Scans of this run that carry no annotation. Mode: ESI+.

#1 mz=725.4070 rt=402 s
mz | INTENSITY
725.4067 | 1.000
722.3781 | 0.019
635.0629 | 0.009
626.3320 | 0.008
613.2900 | 0.008
579.3450 | 0.009
567.1767 | 0.012
561.0246 | 0.009
525.2697 | 0.007
498.2720 | 0.010
492.2800 | 0.007
478.8232 | 0.010
476.2907 | 0.007
457.0576 | 0.008
433.6912 | 0.009
431.6737 | 0.011
422.1891 | 0.010
405.1987 | 0.008
405.0324 | 0.008
400.1265 | 0.008
392.7360 | 0.008
367.9042 | 0.007
359.0975 | 0.009
356.9984 | 0.009
355.1287 | 0.009
344.0354 | 0.009
341.0566 | 0.010
339.1617 | 0.017
333.2871 | 0.007
316.2050 | 0.007
272.1636 | 0.011
257.1546 | 0.008
250.1624 | 0.009
229.1443 | 0.007
228.2099 | 0.011
213.1337 | 0.009

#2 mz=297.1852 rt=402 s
mz | INTENSITY
297.1891 | 0.164
295.2047 | 0.074
283.0397 | 0.124
281.0529 | 0.122
280.1416 | 0.097
276.2209 | 0.054
269.0063 | 0.131
268.2630 | 0.276
265.0196 | 0.111
260.9475 | 0.076
253.1603 | 0.107
249.1268 | 0.085
242.1317 | 0.076
241.1230 | 1.000
240.1472 | 0.122
238.7774 | 0.122
234.9790 | 0.088
229.1615 | 0.111
219.1421 | 0.367
204.1144 | 0.101
198.1171 | 0.145
193.1278 | 0.164
181.0618 | 0.110

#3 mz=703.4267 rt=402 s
mz | INTENSITY
701.4160 | 0.214
664.3003 | 0.221
624.1168 | 0.135
541.2222 | 0.137
534.2407 | 0.288
529.1122 | 0.133
493.0153 | 0.135
486.3397 | 0.169
459.8613 | 0.169
457.2733 | 0.180
440.2717 | 0.133
439.2776 | 0.182
435.2596 | 0.227
423.0240 | 0.129
410.2133 | 0.165
407.6617 | 0.183
404.2466 | 0.129
402.2962 | 0.129
397.2112 | 0.193
388.0753 | 0.165
387.2079 | 0.159
381.3008 | 0.141
381.1537 | 0.139
370.1843 | 0.178
369.1621 | 0.155
361.1070 | 0.127
358.1869 | 0.178
357.1809 | 0.141
339.1717 | 0.361
306.9978 | 0.198
258.1608 | 0.245
247.1525 | 0.169
247.0715 | 0.215
229.1450 | 1.000
211.1329 | 0.904
197.1393 | 0.159

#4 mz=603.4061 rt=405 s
mz | INTENSITY
603.4056 | 1.000
593.8430 | 0.110
586.2209 | 0.078
583.3249 | 0.084
573.3598 | 0.088
569.2443 | 0.090
560.3815 | 0.173
541.2689 | 0.122
523.2717 | 0.084
507.2797 | 0.079
485.3062 | 0.143
484.0852 | 0.110
437.0880 | 0.121
420.2638 | 0.078
405.1620 | 0.087
399.1340 | 0.082
389.2672 | 0.107
383.1165 | 0.146
363.0748 | 0.088
351.1836 | 0.122
351.0704 | 0.079
348.1883 | 0.144
333.1544 | 0.094
333.0702 | 0.117
316.1851 | 0.094
295.1170 | 0.101
295.0773 | 0.091
292.1454 | 0.125
286.1273 | 0.124
281.2067 | 0.083
281.0023 | 0.144
275.2869 | 0.083
254.2066 | 0.086
248.8941 | 0.083
234.0517 | 0.090
191.1409 | 0.094

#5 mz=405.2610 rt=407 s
mz | INTENSITY
405.2608 | 1.000
366.1888 | 0.034
358.9566 | 0.032
329.1950 | 0.033
326.9106 | 0.015
325.8467 | 0.023
321.1863 | 0.028
307.2096 | 0.041
306.0337 | 0.025
304.0921 | 0.032
293.0273 | 0.019
276.1175 | 0.028
266.1066 | 0.035
259.0605 | 0.028
229.1885 | 0.032
229.1616 | 0.036
227.0429 | 0.027
196.0569 | 0.031
191.1413 | 0.106
187.0977 | 0.039
184.1022 | 0.026

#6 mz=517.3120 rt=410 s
mz | INTENSITY
495.2372 | 0.028
480.2441 | 0.081
479.2447 | 0.052
457.2825 | 0.031
440.2788 | 0.036
439.2729 | 0.071
421.2606 | 0.053
399.1638 | 0.061
397.1640 | 0.056
393.2682 | 0.029
391.1562 | 0.028
357.1829 | 0.033
343.2400 | 0.024
339.1798 | 0.206
329.2285 | 0.067
324.2561 | 0.030
323.1614 | 0.027
321.1704 | 0.059
311.2186 | 0.068
289.1226 | 0.046
285.1515 | 0.031
270.2198 | 0.027
269.1253 | 0.029
257.0355 | 0.026
230.1456 | 0.198
229.2062 | 0.028
229.1424 | 0.620
221.0831 | 0.053
212.1394 | 0.141
211.1332 | 1.000
207.1346 | 0.028
207.0761 | 0.032
205.1255 | 0.028
195.1034 | 0.026
193.1208 | 0.068
176.1166 | 0.026

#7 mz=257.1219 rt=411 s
mz | INTENSITY
247.0246 | 0.274
232.0078 | 0.363
224.0085 | 0.385
221.0390 | 1.000
218.9958 | 0.458
217.9925 | 0.441
214.0276 | 0.335
209.0623 | 0.430
203.0244 | 0.324
202.9999 | 0.436
200.0721 | 0.419
197.1150 | 0.475
185.0113 | 0.620

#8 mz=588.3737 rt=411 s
mz | INTENSITY
586.3821 | 0.050
585.3768 | 0.043
585.2491 | 0.220
569.3954 | 0.056
535.2127 | 0.046
533.1981 | 0.227
532.2034 | 0.376
531.2902 | 0.072
531.2079 | 1.000
496.2361 | 0.234
495.2259 | 0.376
480.2713 | 0.126
479.2442 | 0.051
463.3271 | 0.048
432.0374 | 0.044
421.2430 | 0.061
396.1863 | 0.050
389.1818 | 0.054
386.1948 | 0.092
385.1900 | 0.055
344.2389 | 0.062
340.2133 | 0.063
336.1612 | 0.042
329.2454 | 0.073
327.2067 | 0.046
322.1710 | 0.052
321.1656 | 0.115
304.1238 | 0.049
296.0661 | 0.046
286.1035 | 0.049
261.1237 | 0.045
247.1450 | 0.062
243.1435 | 0.094
241.1919 | 0.061
229.1435 | 0.280
211.1298 | 0.147

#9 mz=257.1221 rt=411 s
mz | INTENSITY
255.0516 | 0.832
241.0493 | 0.615
239.1723 | 0.546
237.0138 | 0.482
227.0157 | 0.378
221.0282 | 0.469
213.0529 | 0.553
203.0226 | 1.000
200.9840 | 0.462
199.1266 | 0.567
185.0161 | 0.567
184.9920 | 0.671
183.0056 | 0.357
182.1018 | 0.658
174.9808 | 0.441

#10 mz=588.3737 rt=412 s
mz | INTENSITY
586.4394 | 0.032
586.2658 | 0.084
585.2545 | 0.066
575.3422 | 0.052
542.2333 | 0.040
537.3351 | 0.035
535.2013 | 0.044
533.2046 | 0.209
532.2068 | 0.318
532.0879 | 0.049
531.2039 | 1.000
529.3101 | 0.055
504.3521 | 0.046
496.2255 | 0.090
495.2847 | 0.053
495.2245 | 0.249
495.1730 | 0.049
494.3101 | 0.042
480.2893 | 0.051
479.2503 | 0.051
439.2696 | 0.048
413.1417 | 0.043
392.0873 | 0.045
385.1796 | 0.053
340.1251 | 0.040
303.1064 | 0.031
285.1073 | 0.049
282.0831 | 0.035
276.1064 | 0.048
249.1205 | 0.047
232.1006 | 0.046
230.1373 | 0.046
229.1410 | 0.183
218.0963 | 0.053
211.1332 | 0.168
197.1141 | 0.042

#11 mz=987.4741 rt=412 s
mz | INTENSITY
912.0801 | 0.013
902.4839 | 0.011
863.4315 | 0.012
701.3442 | 0.010
611.9296 | 0.018
598.2003 | 0.012
592.2320 | 0.011
563.7833 | 0.016
560.3323 | 0.013
535.2040 | 0.039
534.2010 | 0.077
533.1982 | 0.348
532.5186 | 0.014
532.2064 | 0.217
531.2032 | 1.000
531.1350 | 0.020
528.4058 | 0.021
496.2227 | 0.012
481.2744 | 0.012
480.2710 | 0.026
479.2542 | 0.036
443.2188 | 0.012
413.1942 | 0.011
402.1914 | 0.011
394.2390 | 0.010
304.1719 | 0.011
303.1079 | 0.014
233.1603 | 0.011
199.1508 | 0.013

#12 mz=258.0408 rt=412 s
mz | INTENSITY
256.2631 | 0.688
221.0331 | 0.496
216.8974 | 0.336
215.0174 | 0.552
203.0314 | 0.728
185.0509 | 1.000
183.0679 | 0.840

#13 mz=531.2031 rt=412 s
mz | INTENSITY
531.2022 | 0.788
513.2213 | 0.039
498.2388 | 0.038
496.2339 | 0.184
495.2246 | 1.000
493.2053 | 0.036
477.2095 | 0.045
452.3388 | 0.120
452.2210 | 0.047
451.3312 | 0.920
451.2188 | 0.108
450.1960 | 0.057
434.2969 | 0.037
414.1522 | 0.150
413.1542 | 0.176
381.1625 | 0.035
377.1180 | 0.039
370.2377 | 0.103
367.1774 | 0.054
352.2251 | 0.124
351.2502 | 0.075
349.1801 | 0.051
343.1979 | 0.037
327.1279 | 0.042
324.2339 | 0.312
312.0760 | 0.041
303.1112 | 0.100
285.0970 | 0.220
268.1680 | 0.085
252.1475 | 0.037
251.1392 | 0.036
235.1424 | 0.035
219.1457 | 0.047
192.0954 | 0.051
191.1416 | 0.053
174.1260 | 0.055

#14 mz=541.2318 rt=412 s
mz | INTENSITY
541.2285 | 1.000
533.2107 | 0.025
531.2117 | 0.029
526.2944 | 0.025
513.2494 | 0.023
497.2800 | 0.024
496.2277 | 0.096
495.2804 | 0.023
495.2290 | 0.395
481.2766 | 0.132
480.2688 | 0.170
479.2644 | 0.204
470.3459 | 0.021
444.3690 | 0.026
425.1884 | 0.047
421.0816 | 0.022
415.1510 | 0.020
413.1366 | 0.025
409.1271 | 0.019
396.1626 | 0.027
386.1909 | 0.036
385.2168 | 0.026
372.2520 | 0.027
320.1445 | 0.043
313.6989 | 0.031
311.2002 | 0.043
303.1112 | 0.147
297.1252 | 0.029
285.1076 | 0.074
270.0896 | 0.032
267.0883 | 0.029
241.1163 | 0.026
233.1681 | 0.022
230.9053 | 0.019
205.0582 | 0.023
182.1302 | 0.039

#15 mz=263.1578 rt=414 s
mz | INTENSITY
263.1538 | 0.809
219.1060 | 0.064
208.0972 | 0.377
207.0945 | 1.000
205.0909 | 0.085
180.0823 | 0.073
178.0581 | 0.041
177.0467 | 0.063

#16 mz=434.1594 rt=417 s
mz | INTENSITY
414.2816 | 0.096
397.1536 | 0.079
395.2786 | 0.088
390.1631 | 0.089
390.0973 | 0.130
388.4753 | 0.102
385.2429 | 0.114
375.7799 | 0.104
374.9290 | 0.116
356.2766 | 0.177
355.3214 | 0.179
355.2829 | 1.000
349.2245 | 0.123
334.1480 | 0.114
329.1394 | 0.129
323.1947 | 0.141
315.2261 | 0.109
313.2006 | 0.109
307.1096 | 0.137
301.1475 | 0.091
301.0973 | 0.121
298.9931 | 0.129
296.1232 | 0.123
293.1488 | 0.098
268.0199 | 0.143
263.1247 | 0.127
260.0518 | 0.084
251.0616 | 0.104
237.1375 | 0.141
233.2119 | 0.157
226.0927 | 0.091
205.0823 | 0.130
197.0963 | 0.184
197.0598 | 0.139
193.0797 | 0.095
173.0560 | 0.096

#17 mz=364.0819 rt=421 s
mz | INTENSITY
364.0827 | 1.000
362.1877 | 0.031
349.0737 | 0.043
348.0400 | 0.057
346.1367 | 0.037
343.1553 | 0.078
337.2119 | 0.026
324.3657 | 0.034
317.2874 | 0.027
311.1295 | 0.032
301.2166 | 0.029
293.2059 | 0.028
289.1635 | 0.033
288.0343 | 0.073
287.0333 | 0.097
286.0338 | 0.395
284.2986 | 0.032
275.1454 | 0.040
266.2203 | 0.041
261.0180 | 0.034
260.0180 | 0.378
253.0666 | 0.046
244.0279 | 0.112
240.0617 | 0.034
236.0441 | 0.035
235.0837 | 0.055
201.0738 | 0.058
198.1026 | 0.026
197.1341 | 0.031
197.0913 | 0.049
196.1001 | 0.026
187.0869 | 0.024
185.0830 | 0.033
183.0853 | 0.207
182.0752 | 0.053
165.0734 | 0.081

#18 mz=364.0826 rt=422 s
mz | INTENSITY
364.0801 | 1.000
359.0294 | 0.068
348.0505 | 0.042
347.0988 | 0.048
329.1362 | 0.045
301.1482 | 0.047
287.0369 | 0.107
286.1768 | 0.086
286.0353 | 0.489
282.2198 | 0.058
265.1873 | 0.056
261.0954 | 0.025
260.0189 | 0.377
249.9622 | 0.035
244.0257 | 0.054
235.0622 | 0.049
199.0496 | 0.049
198.1049 | 0.039
197.1103 | 0.057
196.0847 | 0.045
191.0627 | 0.058
184.0847 | 0.092
183.0813 | 0.201
181.1561 | 0.044
181.0710 | 0.090
167.9847 | 0.062
166.9869 | 0.086
165.0712 | 0.049

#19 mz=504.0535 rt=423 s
mz | INTENSITY
502.2668 | 0.094
501.2456 | 0.210
459.3227 | 0.050
422.1270 | 0.057
409.2070 | 0.055
345.9794 | 0.051
339.0740 | 0.049
338.0782 | 0.200
337.0668 | 1.000
318.1589 | 0.072
307.0677 | 0.051
300.0452 | 0.048
298.0649 | 0.054
294.0846 | 0.055
294.0374 | 0.076
272.2057 | 0.048
264.0683 | 0.076
263.0487 | 0.449
254.2565 | 0.065
240.9870 | 0.048
236.0509 | 0.047
235.0529 | 0.323
235.0233 | 0.052
227.9688 | 0.062
225.0315 | 0.065
221.0602 | 0.083
221.0235 | 0.101
219.0578 | 0.059
217.0361 | 0.049
207.0778 | 0.096
190.0499 | 0.047
189.0502 | 0.106
188.0714 | 0.051
179.0564 | 0.060
177.0149 | 0.085
176.0487 | 0.060

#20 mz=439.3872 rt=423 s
mz | INTENSITY
439.3840 | 0.294
436.9224 | 0.108
396.1585 | 0.085
383.1801 | 0.076
381.3222 | 0.334
381.1860 | 0.099
380.3184 | 1.000
380.2353 | 0.079
338.2568 | 0.131
337.2940 | 0.102
336.3323 | 0.117
335.2758 | 0.086
315.2122 | 0.091
301.1811 | 0.118
301.1402 | 0.079
298.1805 | 0.076
297.1175 | 0.082
293.3042 | 0.111
282.2811 | 0.140
278.0552 | 0.082
276.2495 | 0.165
275.2661 | 0.161
275.2324 | 0.135
274.0027 | 0.203
266.2562 | 0.080
265.2518 | 0.140
255.2126 | 0.231
254.2135 | 0.619
254.1387 | 0.097
246.0090 | 0.137
228.0712 | 0.131
225.1402 | 0.116
211.0001 | 0.100
205.0889 | 0.105
199.0558 | 0.091
191.1071 | 0.213

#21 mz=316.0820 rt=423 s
mz | INTENSITY
316.0828 | 0.404
302.9614 | 0.051
299.1940 | 0.039
297.0670 | 0.069
285.1053 | 0.052
263.0147 | 0.032
262.0171 | 0.188
261.0269 | 0.323
260.0203 | 1.000
259.9406 | 0.055
256.2625 | 0.062
254.3038 | 0.059
254.2600 | 0.049
251.1716 | 0.071
227.1786 | 0.051
227.1489 | 0.064
223.1373 | 0.063
194.1169 | 0.066
187.0842 | 0.069

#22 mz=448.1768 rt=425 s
mz | INTENSITY
430.3304 | 0.208
413.3005 | 0.096
406.1763 | 0.125
405.1890 | 0.208
404.1831 | 1.000
403.1166 | 0.117
401.1878 | 0.098
394.1443 | 0.102
393.2008 | 0.135
367.2805 | 0.107
367.1292 | 0.105
363.2722 | 0.115
341.1563 | 0.110
338.2137 | 0.176
334.0266 | 0.149
333.2710 | 0.137
314.1260 | 0.103
311.9851 | 0.096
306.2032 | 0.095
301.0319 | 0.129
297.1443 | 0.173
294.1833 | 0.090
280.0163 | 0.146
279.2075 | 0.112
272.0111 | 0.139
271.0368 | 0.103
267.1191 | 0.113
258.0720 | 0.139
253.1513 | 0.176
247.2037 | 0.651
232.0355 | 0.186
219.1478 | 0.135
207.0664 | 0.162
196.1031 | 0.086
191.1417 | 0.377
176.1118 | 0.144

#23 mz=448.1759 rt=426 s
mz | INTENSITY
445.2242 | 0.020
443.3164 | 0.033
439.3867 | 0.042
433.9772 | 0.031
432.1727 | 0.062
431.3347 | 0.042
431.2622 | 0.040
419.1082 | 0.030
406.1883 | 0.164
405.1860 | 0.100
404.1856 | 1.000
393.0918 | 0.043
375.3322 | 0.030
375.2434 | 0.041
351.1787 | 0.040
346.2042 | 0.065
331.0840 | 0.026
327.9803 | 0.043
321.0909 | 0.061
319.0787 | 0.036
303.1174 | 0.047
299.1314 | 0.044
287.2226 | 0.047
281.1540 | 0.042
274.1273 | 0.032
259.0822 | 0.034
258.0753 | 0.034
251.0709 | 0.064
248.2137 | 0.060
247.2104 | 0.325
232.0368 | 0.033
230.0598 | 0.038
211.1069 | 0.048
190.1273 | 0.045

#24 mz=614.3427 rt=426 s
mz | INTENSITY
611.3301 | 0.108
514.0775 | 0.124
496.1870 | 0.111
495.2371 | 0.097
480.2254 | 0.167
479.2165 | 0.190
470.2868 | 0.107
443.1748 | 0.103
435.2226 | 0.143
431.2386 | 0.098
381.1961 | 0.112
375.0834 | 0.117
371.1653 | 0.102
369.1839 | 0.200
362.1244 | 0.093
361.1182 | 0.559
353.1523 | 0.453
351.1797 | 0.199
348.2488 | 0.097
347.2461 | 0.098
335.1447 | 0.367
333.1567 | 0.144
332.1711 | 0.092
318.1322 | 0.133
317.1229 | 0.237
306.1293 | 0.103
270.1010 | 0.210
269.0949 | 0.435
255.2332 | 0.341
251.1559 | 0.094
243.1156 | 0.107
229.1439 | 0.566
226.9753 | 0.092
225.1071 | 0.275
216.1009 | 0.095
211.1337 | 1.000

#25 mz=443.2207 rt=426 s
mz | INTENSITY
438.1772 | 0.087
426.2221 | 0.099
407.0635 | 0.111
406.7579 | 0.069
385.2338 | 0.155
383.2013 | 0.250
382.2115 | 0.913
381.3212 | 0.090
381.1901 | 0.110
379.0077 | 0.077
328.1435 | 0.105
327.2266 | 0.089
325.3172 | 0.078
307.2368 | 0.132
299.0835 | 0.086
298.1180 | 0.080
292.9781 | 0.110
291.2274 | 0.102
284.1456 | 0.132
284.0866 | 0.132
275.2342 | 0.229
272.1504 | 0.086
263.0897 | 0.108
256.9991 | 0.113
255.1751 | 0.113
254.1720 | 0.316
247.2606 | 0.095
247.2047 | 1.000
228.0719 | 0.424
211.0620 | 0.081
210.0577 | 0.574
191.1040 | 0.189
190.0645 | 0.074
185.0437 | 0.235
184.0411 | 0.317
172.0431 | 0.089

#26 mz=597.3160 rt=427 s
mz | INTENSITY
595.3896 | 0.281
539.2575 | 0.243
475.2656 | 0.167
434.2942 | 0.197
421.1893 | 0.133
420.9763 | 0.138
410.2153 | 0.158
389.2475 | 0.182
377.1480 | 0.149
362.1159 | 0.135
361.1157 | 0.404
353.1476 | 0.202
351.1872 | 0.399
350.9920 | 0.156
345.1346 | 0.138
336.1453 | 0.184
335.1334 | 0.232
332.1404 | 0.135
325.1373 | 0.148
321.1975 | 0.149
315.1165 | 0.250
305.1122 | 0.184
299.1988 | 0.153
289.1727 | 0.145
287.1398 | 0.163
277.0706 | 0.169
270.0941 | 0.281
269.0890 | 0.287
251.1149 | 0.133
247.1536 | 0.291
230.1493 | 0.159
229.1449 | 0.351
212.1344 | 0.164
211.1309 | 1.000
210.9668 | 0.133
199.0768 | 0.131

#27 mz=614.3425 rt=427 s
mz | INTENSITY
607.0586 | 0.123
533.3135 | 0.205
526.6078 | 0.125
504.7748 | 0.123
479.2150 | 0.222
461.2112 | 0.186
438.1641 | 0.128
435.2263 | 0.114
404.1789 | 0.179
383.2013 | 0.142
362.1217 | 0.333
361.1151 | 0.421
354.1535 | 0.154
353.1464 | 0.253
351.1693 | 0.339
348.1931 | 0.139
347.2398 | 0.128
346.1283 | 0.114
343.1035 | 0.152
337.2732 | 0.118
335.1448 | 0.240
290.9313 | 0.122
288.1628 | 0.139
287.1003 | 0.194
282.1698 | 0.123
270.0971 | 0.172
269.2757 | 0.118
269.0880 | 0.647
255.2357 | 0.168
255.1102 | 0.139
250.1429 | 0.139
237.0495 | 0.121
232.1355 | 0.136
230.1486 | 0.201
229.1423 | 0.823
211.1322 | 1.000

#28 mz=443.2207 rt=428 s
mz | INTENSITY
441.3871 | 0.032
438.2229 | 0.045
388.0852 | 0.037
384.1949 | 0.035
383.2075 | 0.110
382.2032 | 1.000
364.0622 | 0.051
355.0430 | 0.035
342.2053 | 0.041
312.1265 | 0.080
298.1078 | 0.054
291.1561 | 0.041
284.0240 | 0.048
282.9993 | 0.033
273.0570 | 0.041
272.1488 | 0.043
272.0590 | 0.101
256.0866 | 0.032
255.1813 | 0.062
254.1776 | 0.096
248.2015 | 0.038
230.0994 | 0.042
230.0635 | 0.052
229.0722 | 0.268
228.0691 | 0.594
224.0291 | 0.043
217.0986 | 0.034
211.1195 | 0.035
211.0646 | 0.102
210.0579 | 0.610
198.0586 | 0.060
191.1420 | 0.054
186.0415 | 0.080
185.0443 | 0.049
184.0438 | 0.329
172.0397 | 0.034

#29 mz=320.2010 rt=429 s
mz | INTENSITY
318.3164 | 0.353
279.1385 | 0.113
269.1359 | 0.104
259.2144 | 0.162
243.0287 | 0.149
233.1527 | 0.089
226.2530 | 0.282
225.1214 | 0.106
220.1120 | 0.112
213.9772 | 0.059
207.0486 | 0.143
205.1176 | 0.136
199.1447 | 0.119
197.8885 | 0.073
192.9498 | 0.058
181.0720 | 0.216
180.0680 | 1.000
178.8635 | 0.199
178.0789 | 0.125
172.1237 | 0.087
171.0625 | 0.717
169.9169 | 0.059

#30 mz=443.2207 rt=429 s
mz | INTENSITY
428.3264 | 0.026
388.2127 | 0.030
385.1889 | 0.025
384.2019 | 0.034
383.2094 | 0.130
382.2046 | 1.000
380.1036 | 0.034
343.1383 | 0.031
331.1249 | 0.038
326.0721 | 0.029
317.0745 | 0.038
316.0269 | 0.032
299.3399 | 0.026
284.0282 | 0.042
275.0668 | 0.035
272.0597 | 0.099
270.0825 | 0.035
264.0291 | 0.034
256.1739 | 0.027
256.0651 | 0.055
254.1766 | 0.128
254.0168 | 0.025
249.0406 | 0.040
246.0262 | 0.034
229.0763 | 0.100
228.0696 | 0.715
225.1208 | 0.031
212.0493 | 0.025
211.0602 | 0.124
210.0585 | 0.551
209.9883 | 0.034
208.9945 | 0.025
198.0575 | 0.100
188.1413 | 0.026
184.0409 | 0.127
180.0892 | 0.045

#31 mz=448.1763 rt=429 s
mz | INTENSITY
448.1761 | 0.463
445.3231 | 0.027
420.1492 | 0.020
409.2199 | 0.023
406.1928 | 0.027
405.1912 | 0.277
404.1861 | 1.000
385.2137 | 0.033
377.1628 | 0.021
362.0601 | 0.028
345.1233 | 0.023
329.1629 | 0.021
317.0139 | 0.021
302.0334 | 0.030
292.0296 | 0.025
282.1676 | 0.028
281.1434 | 0.023
279.9911 | 0.024
279.1997 | 0.021
268.0501 | 0.021
248.1652 | 0.028
239.1447 | 0.069
238.1525 | 0.022
233.0377 | 0.045
232.0449 | 0.060
230.0599 | 0.030
228.0715 | 0.023
228.0004 | 0.021
223.0426 | 0.030
211.0593 | 0.035
210.0532 | 0.024
194.9778 | 0.021
193.0209 | 0.024
181.0424 | 0.021
179.0169 | 0.021
175.0722 | 0.025

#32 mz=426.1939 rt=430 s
mz | INTENSITY
409.2130 | 0.115
382.2028 | 0.300
373.1615 | 0.094
343.2612 | 0.096
337.0629 | 0.138
325.3268 | 0.105
324.3181 | 0.383
318.2551 | 0.086
297.1147 | 0.090
294.1092 | 0.104
292.0824 | 0.099
284.0890 | 0.119
272.0597 | 0.186
270.1410 | 0.138
269.0240 | 0.148
262.0407 | 0.091
255.1667 | 0.091
254.1798 | 0.150
239.1426 | 0.088
230.0648 | 0.097
228.0734 | 0.377
224.0737 | 0.134
215.9990 | 0.141
212.0514 | 0.117
211.0976 | 0.092
211.0605 | 0.121
210.0596 | 1.000
209.9961 | 0.156
198.0574 | 0.215
194.1206 | 0.116
191.1434 | 0.415
190.1689 | 0.130
189.0546 | 0.096
184.0430 | 0.393
178.0946 | 0.095
165.0931 | 0.094

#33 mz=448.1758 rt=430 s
mz | INTENSITY
448.1756 | 1.000
445.2875 | 0.016
440.1609 | 0.021
433.2817 | 0.018
433.2069 | 0.017
422.1937 | 0.031
415.3248 | 0.015
406.1884 | 0.044
405.1868 | 0.188
404.3352 | 0.018
404.1856 | 0.890
404.0731 | 0.019
382.0855 | 0.015
377.0398 | 0.022
367.1853 | 0.018
362.0686 | 0.026
339.2039 | 0.017
337.1931 | 0.019
302.0354 | 0.028
274.0493 | 0.016
269.0819 | 0.020
268.0590 | 0.020
257.0345 | 0.020
255.1423 | 0.023
254.0187 | 0.022
232.1773 | 0.014
232.0365 | 0.019
229.1232 | 0.023
228.0688 | 0.016
225.0406 | 0.015
222.0948 | 0.021
215.1336 | 0.018
213.1295 | 0.018
213.0904 | 0.024
191.1042 | 0.018
166.0852 | 0.023

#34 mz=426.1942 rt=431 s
mz | INTENSITY
424.1461 | 0.137
407.3716 | 0.101
383.1739 | 0.131
382.2070 | 0.392
380.2637 | 0.127
378.2786 | 0.144
364.2678 | 0.119
348.2838 | 0.119
347.1789 | 0.180
345.0763 | 0.144
344.1626 | 0.177
341.1269 | 0.112
302.0372 | 0.127
284.0929 | 0.134
274.0570 | 0.158
273.0591 | 0.093
272.0587 | 0.544
263.1811 | 0.100
254.0677 | 0.143
246.0920 | 0.167
232.1994 | 0.131
228.0684 | 1.000
226.1257 | 0.136
211.0585 | 0.136
210.0564 | 0.698
209.1388 | 0.110
204.0974 | 0.136
198.9559 | 0.115
198.0663 | 0.187
197.1646 | 0.213
196.1654 | 0.101
192.1427 | 0.328
191.1493 | 0.210
191.0686 | 0.137
184.0462 | 0.105
177.1466 | 0.119

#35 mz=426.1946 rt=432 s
mz | INTENSITY
424.1545 | 0.113
393.1030 | 0.105
382.1980 | 0.282
380.2762 | 0.118
379.0862 | 0.111
368.1841 | 0.145
350.2894 | 0.162
343.2742 | 0.145
342.3239 | 0.098
339.1586 | 0.099
337.0686 | 0.152
324.3237 | 0.395
323.2372 | 0.106
301.1795 | 0.140
280.3094 | 0.135
275.0551 | 0.106
272.0552 | 0.499
263.0500 | 0.123
256.0629 | 0.143
255.2103 | 0.099
255.1818 | 0.164
254.1721 | 0.197
236.1337 | 0.137
235.0590 | 0.145
230.0723 | 0.123
229.0621 | 0.180
228.0779 | 0.337
212.0507 | 0.147
210.0602 | 1.000
198.0558 | 0.120
192.1467 | 0.132
191.1378 | 0.111
189.1572 | 0.162
186.0345 | 0.157
184.0453 | 0.314
172.0690 | 0.113

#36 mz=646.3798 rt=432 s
mz | INTENSITY
631.3912 | 0.071
630.3757 | 0.106
629.3514 | 0.384
626.2903 | 0.073
589.2949 | 0.077
581.3359 | 0.093
578.3536 | 0.076
573.9792 | 0.088
501.3352 | 0.100
483.5569 | 0.093
483.2953 | 0.160
450.1715 | 0.136
449.1780 | 0.074
420.2283 | 0.091
402.2163 | 0.163
401.2142 | 1.000
382.6857 | 0.100
375.2180 | 0.082
363.2206 | 0.117
345.2083 | 0.080
313.2715 | 0.073
313.2163 | 0.077
304.2338 | 0.087
289.1369 | 0.078
277.1452 | 0.071
273.1686 | 0.082
259.2379 | 0.075
256.1791 | 0.140
255.1623 | 0.532
230.1487 | 0.109
229.1426 | 0.225
223.1117 | 0.099
215.1274 | 0.074
212.1386 | 0.151
211.1307 | 0.245
173.0850 | 0.210

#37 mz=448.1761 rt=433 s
mz | INTENSITY
448.1761 | 1.000
406.1916 | 0.054
405.1880 | 0.141
405.0353 | 0.009
404.1862 | 0.871
250.0529 | 0.011
232.0400 | 0.057
179.0116 | 0.022

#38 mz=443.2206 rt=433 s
mz | INTENSITY
411.2009 | 0.030
393.1907 | 0.040
384.2086 | 0.045
383.2116 | 0.149
382.3684 | 0.041
382.2034 | 1.000
357.1757 | 0.035
346.1354 | 0.034
302.2402 | 0.031
298.1011 | 0.052
297.1167 | 0.024
284.0957 | 0.048
281.9884 | 0.025
275.0866 | 0.035
274.0530 | 0.078
273.0622 | 0.159
272.0584 | 0.938
270.0746 | 0.041
258.0638 | 0.028
256.0587 | 0.095
255.1786 | 0.030
254.1756 | 0.176
238.1675 | 0.029
229.0704 | 0.122
228.0699 | 0.828
226.1823 | 0.024
212.1069 | 0.027
212.0467 | 0.033
211.0603 | 0.055
210.0594 | 0.890
204.1327 | 0.029
202.1588 | 0.025
198.0572 | 0.051
185.0449 | 0.062
184.0412 | 0.239
173.0253 | 0.030

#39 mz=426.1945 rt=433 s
mz | INTENSITY
408.2622 | 0.078
396.1029 | 0.072
391.2268 | 0.063
382.2039 | 0.284
378.9370 | 0.071
353.1646 | 0.068
349.1660 | 0.069
345.2570 | 0.072
345.2004 | 0.090
324.3371 | 0.064
319.8791 | 0.069
316.1460 | 0.071
308.9694 | 0.090
292.2210 | 0.076
277.1709 | 0.072
274.1573 | 0.063
273.0546 | 0.072
272.0597 | 0.671
255.1786 | 0.081
254.1786 | 0.153
254.0466 | 0.070
230.0623 | 0.060
229.0820 | 0.061
228.0670 | 0.499
226.1900 | 0.104
223.1399 | 0.060
212.1738 | 0.087
210.0587 | 1.000
199.0620 | 0.091
198.0569 | 0.137
197.1325 | 0.072
191.1456 | 0.186
185.0462 | 0.140
181.0378 | 0.074
173.0497 | 0.067
173.0266 | 0.062

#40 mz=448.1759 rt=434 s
mz | INTENSITY
448.1756 | 1.000
422.2080 | 0.009
406.1929 | 0.043
405.1913 | 0.145
404.1871 | 0.826
394.0894 | 0.013
300.0489 | 0.037
273.0618 | 0.010
260.0139 | 0.009
233.0441 | 0.010
232.0405 | 0.056
227.1059 | 0.038
225.0941 | 0.009
191.1434 | 0.050
185.1342 | 0.018
173.1349 | 0.026

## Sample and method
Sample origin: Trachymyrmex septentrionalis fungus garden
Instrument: maXis
Study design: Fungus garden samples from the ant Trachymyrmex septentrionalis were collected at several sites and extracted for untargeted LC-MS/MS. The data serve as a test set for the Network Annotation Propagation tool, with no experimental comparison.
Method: C18 reversed phase, ESI, maXis Q-TOF
Extract: dichloromethane/methanol
Material: fungus garden
Project: NSF T septentrionalis Fungus Gardens Extracts 01
